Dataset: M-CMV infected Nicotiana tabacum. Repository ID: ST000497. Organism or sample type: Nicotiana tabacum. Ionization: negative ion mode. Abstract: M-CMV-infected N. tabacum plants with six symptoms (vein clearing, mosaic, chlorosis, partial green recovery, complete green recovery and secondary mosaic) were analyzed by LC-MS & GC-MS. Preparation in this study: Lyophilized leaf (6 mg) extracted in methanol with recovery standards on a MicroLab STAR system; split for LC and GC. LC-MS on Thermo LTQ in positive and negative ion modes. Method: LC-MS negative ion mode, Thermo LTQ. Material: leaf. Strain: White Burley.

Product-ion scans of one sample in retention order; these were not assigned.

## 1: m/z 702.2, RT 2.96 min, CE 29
ProductMz = 487.3,519.4,520.3,626.3,627.3,658.3,670.3,671.3,684.4,685.4
Abundance = 29,43,8,75,21,8,100,29,37,11

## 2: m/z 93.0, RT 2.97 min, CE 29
ProductMz = 59.0,60.0,60.9,73.9,92.8
Abundance = 1,1,1,1,100

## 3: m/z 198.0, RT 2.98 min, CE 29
ProductMz = 71.8,180.8,181.8,198.0
Abundance = 2,100,9,1

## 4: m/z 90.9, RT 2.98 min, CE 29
ProductMz = 89.8,90.7
Abundance = 12,100

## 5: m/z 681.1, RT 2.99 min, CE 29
ProductMz = 357.2,519.1
Abundance = 10,100

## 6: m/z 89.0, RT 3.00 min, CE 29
ProductMz = 88.1,88.9
Abundance = 23,100

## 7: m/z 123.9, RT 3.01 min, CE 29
ProductMz = 59.9,61.7,79.2,79.9,90.7,92.9,96.9,104.6,105.9,123.8
Abundance = 5,100,36,60,3,1,1,30,3,55

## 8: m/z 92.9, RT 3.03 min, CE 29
ProductMz = 91.9,92.8
Abundance = 7,100

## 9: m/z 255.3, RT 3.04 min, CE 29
ProductMz = 167.9,211.2,212.0,212.7,213.3,237.1,240.0,240.9,249.2,255.0
Abundance = 5,10,23,2,7,6,100,23,3,80

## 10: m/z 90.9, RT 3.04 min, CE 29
ProductMz = 89.7,90.7
Abundance = 13,100

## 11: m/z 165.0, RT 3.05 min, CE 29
ProductMz = 73.9,92.9,101.8,120.9,132.9,135.9,136.9,146.9,148.9,165.0
Abundance = 29,19,32,42,43,19,100,66,83,33

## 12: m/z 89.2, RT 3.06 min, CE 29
ProductMz = 58.9
Abundance = 100
